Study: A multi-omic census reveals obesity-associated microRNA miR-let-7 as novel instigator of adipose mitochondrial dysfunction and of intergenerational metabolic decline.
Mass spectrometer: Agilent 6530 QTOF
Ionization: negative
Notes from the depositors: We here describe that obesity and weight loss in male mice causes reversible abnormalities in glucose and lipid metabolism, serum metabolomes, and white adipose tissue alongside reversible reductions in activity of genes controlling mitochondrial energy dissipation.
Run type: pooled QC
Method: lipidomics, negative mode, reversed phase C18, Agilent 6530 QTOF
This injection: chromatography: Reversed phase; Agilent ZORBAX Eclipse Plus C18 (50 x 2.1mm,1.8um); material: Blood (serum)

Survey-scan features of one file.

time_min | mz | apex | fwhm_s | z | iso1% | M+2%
1.02 | 237.150 | 3.5e3 | 6 | - | - | -
1.03 | 587.366 | 2.1e4 | 7 | 1 | 37 | 10
1.04 | 476.279 | 3.4e4 | 9 | 1 | 28 | 7
1.04 | 660.349 | 1.8e4 | 10 | 1 | 37 | 13
1.04 | 586.363 | 5.7e3 | 5 | - | - | -
1.04 | 736.336 | 5.6e3 | 10 | 1 | 43 | -
1.04 | 558.287 | 4.2e3 | 9 | - | - | -
1.05 | 578.347 | 4.1e5 | 9 | 1 | 29 | 6
1.05 | 504.310 | 4.9e3 | 10 | - | - | -
1.06 | 1097.677 | 1.1e4 | 6 | 1 | 73 | 25
1.06 | 1121.677 | 8.4e3 | 7 | 1 | 65 | 24
1.06 | 582.286 | 5.9e3 | 7 | - | - | -
1.06 | 626.346 | 5.9e4 | 9 | 1 | 36 | -
1.06 | 500.283 | 5.3e4 | 8 | 1 | 31 | 6
1.06 | 524.279 | 4.7e4 | 8 | 1 | 31 | 6
1.06 | 1145.677 | 5.3e3 | 7 | 1 | 67 | 26
1.07 | 602.347 | 1.7e5 | 9 | 1 | 32 | -
1.07 | 343.229 | 6.0e3 | 5 | 1 | 25 | -
1.07 | 528.309 | 3.3e3 | 8 | - | - | -
1.08 | 543.336 | 3.1e4 | 6 | 1 | 30 | 9
1.08 | 319.226 | 2.0e4 | 4 | 1 | 28 | -
1.08 | 401.229 | 1.0e4 | 3 | 1 | 29 | -
1.08 | 542.338 | 8.2e3 | 6 | - | - | -
1.09 | 197.155 | 1.4e4 | 6 | 1 | 14 | -
1.09 | 684.350 | 8.1e3 | 10 | 1 | 41 | -
1.09 | 606.286 | 5.0e3 | 8 | - | - | -
1.10 | 279.160 | 5.5e3 | 6 | - | - | -
1.10 | 250.146 | 3.8e3 | 5 | - | - | -
1.11 | 566.344 | 3.6e3 | 5 | - | - | -
1.11 | 291.199 | 3.6e3 | 25 | 1 | 22 | -
1.11 | 446.204 | 4.4e3 | 37 | - | - | -
1.12 | 269.214 | 5.1e3 | 8 | 1 | 22 | -
1.12 | 265.149 | 4.9e3 | 19 | 1 | 16 | -
1.13 | 1287.015 | 4.4e3 | 5 | 1 | 32 | -
1.14 | 445.201 | 1.8e4 | 37 | - | - | -
1.14 | 485.286 | 6.3e3 | 5 | 1 | 36 | -
1.15 | 499.309 | 4.7e4 | 6 | - | - | -
1.15 | 498.312 | 1.1e4 | 7 | - | - | -
1.16 | 1073.677 | 4.4e3 | 4 | 1 | 53 | -
1.17 | 305.178 | 7.1e3 | 3 | - | - | -
1.18 | 636.349 | 3.1e4 | 8 | 1 | 34 | 9
1.18 | 223.171 | 2.1e4 | 6 | 1 | 16 | -
1.18 | 608.320 | 5.1e3 | 6 | - | - | -
1.18 | 614.365 | 4.4e3 | 6 | 1 | 43 | 15
1.18 | 630.365 | 3.6e3 | 6 | - | - | -
1.19 | 554.348 | 8.1e5 | 6 | 1 | 28 | 6
1.19 | 1049.678 | 3.7e4 | 4 | 1 | 57 | 19
1.19 | 480.310 | 1.0e4 | 6 | 1 | 28 | -
1.19 | 712.342 | 9.9e3 | 8 | 1 | 37 | 13
1.19 | 1131.680 | 5.7e3 | 6 | 1 | 60 | 25
1.19 | 530.306 | 5.0e3 | 9 | - | - | -
1.19 | 1545.007 | 4.9e3 | 4 | 1 | 92 | 43
1.19 | 301.004 | 4.2e3 | 29 | 1 | 17 | 51
1.19 | 540.330 | 3.2e3 | 7 | 1 | 45 | -
1.20 | 234.977 | 4.2e3 | 24 | - | - | -
1.20 | 584.350 | 3.5e3 | 7 | 1 | 36 | -
1.21 | 718.356 | 4.8e3 | 10 | - | - | -
1.21 | 455.283 | 4.7e4 | 7 | 1 | 26 | 6
1.23 | 454.286 | 1.2e4 | 7 | - | - | -
1.23 | 1075.693 | 6.8e3 | 6 | 1 | 60 | 24
1.24 | 586.341 | 3.7e3 | 7 | - | - | -
1.25 | 604.361 | 2.7e4 | 12 | 1 | 35 | -
1.25 | 292.028 | 3.6e3 | 14 | - | - | -
1.25 | 668.344 | 3.5e3 | 7 | 1 | 43 | -
1.26 | 452.279 | 4.3e4 | 5 | 1 | 26 | -
1.26 | 534.283 | 5.7e3 | 6 | 1 | 31 | -
1.27 | 235.171 | 4.3e3 | 5 | 1 | 19 | -
1.27 | 218.934 | 4.1e3 | 36 | - | - | -
1.28 | 411.257 | 2.5e4 | 6 | 1 | 25 | -
1.28 | 410.260 | 6.3e3 | 6 | - | - | -
1.29 | 513.324 | 3.4e3 | 9 | 1 | 36 | -
1.31 | 624.317 | 3.8e3 | 6 | - | - | -
1.32 | 542.315 | 4.3e3 | 7 | - | - | -
1.33 | 199.171 | 2.6e4 | 5 | 1 | 13 | -
1.33 | 239.061 | 9.6e3 | 5 | 1 | 23 | 15
1.33 | 281.174 | 6.2e3 | 5 | 1 | 18 | -
1.34 | 580.363 | 2.7e5 | 7 | 1 | 29 | 6
1.34 | 662.365 | 1.6e4 | 8 | 1 | 36 | 10
1.34 | 506.325 | 3.5e3 | 7 | 1 | 37 | -
1.35 | 1101.709 | 5.9e3 | 5 | 1 | 57 | 24
1.35 | 738.352 | 5.2e3 | 8 | 1 | 46 | -
1.35 | 299.259 | 4.0e3 | 8 | 1 | 22 | -
1.36 | 744.369 | 4.3e3 | 8 | 1 | 40 | -
1.37 | 489.278 | 1.6e4 | 6 | 1 | 32 | -
1.38 | 237.187 | 4.7e4 | 4 | 1 | 18 | 3
1.38 | 319.192 | 9.6e3 | 5 | 1 | 23 | -
1.40 | 271.229 | 4.7e3 | 6 | 1 | 21 | -
1.40 | 498.288 | 4.2e3 | 5 | - | - | -
1.42 | 478.294 | 1.2e4 | 6 | 1 | 26 | -
1.42 | 479.296 | 3.5e3 | 7 | - | - | -
1.42 | 469.297 | 3.3e3 | 11 | 1 | 37 | -
1.44 | 540.366 | 3.5e3 | 8 | 1 | 32 | -
1.45 | 353.211 | 3.9e3 | 6 | 1 | 26 | -
1.48 | 568.360 | 1.0e4 | 8 | 1 | 31 | 8
1.51 | 473.283 | 1.3e4 | 6 | 1 | 33 | 8
1.56 | 606.377 | 4.2e3 | 9 | 1 | 39 | -
1.61 | 249.187 | 1.0e4 | 5 | 1 | 19 | -
1.64 | 489.278 | 1.4e4 | 6 | 1 | 31 | 8
1.64 | 225.187 | 3.0e4 | 12 | 1 | 18 | -
1.64 | 297.244 | 3.5e3 | 11 | 1 | 31 | -
1.65 | 307.190 | 5.5e3 | 12 | 1 | 26 | -
1.73 | 100.935 | 6.0e3 | 24 | - | - | -
1.74 | 158.976 | 1.3e4 | 23 | - | - | -
1.74 | 341.270 | 4.0e3 | 7 | 1 | 30 | -
1.74 | 1033.988 | 1.1e5 | 3 | 1 | 23 | -
1.75 | 248.962 | 7.2e3 | 26 | - | - | -
1.80 | 355.229 | 3.4e3 | 5 | - | - | -
1.84 | 275.202 | 3.5e3 | 5 | 1 | 22 | -
1.84 | 746.384 | 6.9e3 | 9 | - | - | -
1.84 | 558.334 | 3.3e3 | 10 | - | - | -
1.85 | 582.378 | 3.9e5 | 7 | 1 | 31 | 6
1.85 | 664.380 | 2.4e4 | 8 | 1 | 38 | 10
1.85 | 1105.740 | 1.0e4 | 6 | 1 | 63 | 23
1.85 | 740.367 | 7.2e3 | 8 | - | - | -
1.85 | 508.341 | 5.4e3 | 8 | 1 | 32 | -
1.86 | 413.292 | 1.6e4 | 6 | 1 | 27 | -
1.86 | 636.351 | 3.4e3 | 7 | 1 | 39 | -
1.88 | 119.037 | 1.8e5 | 87 | - | - | -
1.88 | 251.202 | 8.2e3 | 7 | 1 | 20 | -
1.94 | 499.172 | 4.7e3 | 61 | - | - | -
1.97 | 480.310 | 2.1e4 | 7 | 1 | 28 | -
1.98 | 562.313 | 3.3e3 | 7 | 1 | 38 | -
2.06 | 608.393 | 7.1e3 | 8 | 1 | 39 | 11
2.08 | 239.061 | 4.7e3 | 7 | - | - | -
2.09 | 473.211 | 3.6e3 | 6 | - | - | -
2.10 | 309.205 | 2.2e4 | 6 | 1 | 19 | -
2.11 | 227.203 | 1.3e5 | 6 | 1 | 16 | 2
2.11 | 391.208 | 7.0e3 | 6 | 1 | 26 | -
2.27 | 61.990 | 3.2e3 | 56 | - | - | -
2.27 | 389.290 | 3.9e3 | 29 | 1 | 26 | -
2.28 | 277.218 | 7.8e4 | 9 | 1 | 19 | -
2.28 | 359.221 | 1.1e4 | 9 | - | - | -
2.28 | 441.231 | 3.5e3 | 9 | 1 | 30 | -
2.33 | 301.218 | 8.5e3 | 7 | 1 | 25 | -
2.36 | 596.392 | 3.8e3 | 9 | 1 | 40 | -
2.42 | 529.424 | 1.1e4 | 5 | 1 | 35 | 9
2.42 | 389.194 | 6.0e3 | 7 | 1 | 26 | -
2.42 | 493.210 | 5.5e3 | 8 | 1 | 30 | 12
2.42 | 581.230 | 4.3e3 | 7 | - | - | -
2.42 | 575.213 | 4.2e3 | 6 | - | - | -
2.42 | 338.200 | 4.2e3 | 8 | 1 | 32 | -
2.42 | 693.429 | 3.8e3 | 4 | 1 | 46 | 15
2.42 | 351.197 | 3.2e3 | 6 | - | - | -
2.43 | 253.219 | 7.6e5 | 6 | 1 | 17 | -
2.43 | 335.221 | 1.1e5 | 6 | 1 | 20 | 4
2.43 | 417.224 | 3.2e4 | 6 | 1 | 24 | 5
2.43 | 499.225 | 1.1e4 | 6 | 1 | 28 | 12
2.43 | 611.427 | 8.4e3 | 4 | 1 | 39 | 12
2.43 | 411.208 | 6.7e3 | 6 | 1 | 27 | -
2.43 | 550.285 | 3.7e3 | 9 | - | - | -
2.44 | 465.305 | 1.3e5 | 7 | 1 | 30 | 9
2.44 | 547.308 | 1.8e4 | 8 | 1 | 38 | 13
2.46 | 415.307 | 1.5e4 | 7 | 1 | 27 | -
2.61 | 499.174 | 4.3e3 | 9 | 1 | 26 | -
2.63 | 241.218 | 1.6e4 | 6 | 1 | 18 | -
2.63 | 309.177 | 3.4e3 | 48 | - | - | -
2.64 | 467.319 | 4.3e3 | 7 | - | - | -
2.67 | 479.322 | 3.7e3 | 5 | - | - | -
2.69 | 695.312 | 9.1e3 | 5 | 1 | 37 | 10
2.71 | 421.159 | 3.9e3 | 20 | - | - | -
2.76 | 607.245 | 5.7e3 | 7 | - | - | -
2.78 | 443.240 | 5.2e4 | 5 | 1 | 26 | -
2.78 | 581.455 | 2.5e4 | 4 | 1 | 41 | 10
2.78 | 525.242 | 1.6e4 | 5 | 1 | 28 | 8
2.78 | 745.461 | 7.8e3 | 4 | 1 | 53 | 23
2.78 | 364.215 | 5.6e3 | 6 | 1 | 26 | -
2.78 | 601.228 | 4.5e3 | 6 | 1 | 36 | 15
2.78 | 827.465 | 3.5e3 | 4 | 1 | 50 | -
2.79 | 279.235 | 1.4e6 | 5 | 1 | 19 | 2
2.79 | 361.237 | 2.0e5 | 5 | 1 | 21 | 3
2.79 | 736.519 | 1.1e5 | 5 | 1 | 47 | 16
2.79 | 663.458 | 1.9e4 | 4 | 1 | 44 | -
2.79 | 818.521 | 9.1e3 | 6 | 1 | 53 | 20
2.79 | 519.226 | 6.5e3 | 5 | 1 | 27 | -
2.80 | 327.234 | 2.4e5 | 5 | 1 | 24 | 3
2.80 | 409.237 | 4.0e4 | 4 | 1 | 30 | 5
2.80 | 629.454 | 1.2e4 | 5 | 1 | 50 | 12
2.80 | 491.240 | 1.0e4 | 4 | 1 | 27 | -
2.80 | 437.223 | 8.7e3 | 5 | 1 | 24 | -
2.80 | 415.211 | 7.2e3 | 4 | - | - | -
2.80 | 711.458 | 7.1e3 | 4 | 1 | 53 | 25
2.80 | 377.212 | 5.4e3 | 5 | 1 | 22 | -
2.80 | 391.247 | 4.3e3 | 5 | 1 | 21 | -
2.80 | 463.209 | 4.0e3 | 5 | 1 | 28 | -
2.80 | 610.409 | 1.0e4 | 6 | 1 | 40 | 11
2.80 | 687.457 | 7.1e3 | 4 | 1 | 47 | -
2.81 | 605.455 | 1.1e4 | 4 | 1 | 47 | 16
2.81 | 467.240 | 1.0e4 | 5 | 1 | 27 | -
2.81 | 653.455 | 4.7e3 | 3 | 1 | 48 | 24
2.82 | 303.234 | 3.0e5 | 4 | 1 | 20 | 3
2.82 | 385.237 | 4.8e4 | 5 | 1 | 27 | 5
2.82 | 549.243 | 3.9e3 | 4 | 1 | 33 | -
2.86 | 267.234 | 2.2e4 | 5 | 1 | 21 | -
2.87 | 445.201 | 1.2e4 | 19 | - | - | -
2.87 | 762.535 | 7.2e3 | 5 | 1 | 50 | 20
2.87 | 349.237 | 3.9e3 | 5 | 1 | 23 | -
2.90 | 499.173 | 3.5e3 | 10 | - | - | -
2.93 | 313.080 | 5.8e3 | 5 | 1 | 31 | 24
2.96 | 339.234 | 3.8e4 | 5 | 1 | 28 | -
2.97 | 605.406 | 6.1e3 | 5 | 1 | 41 | -
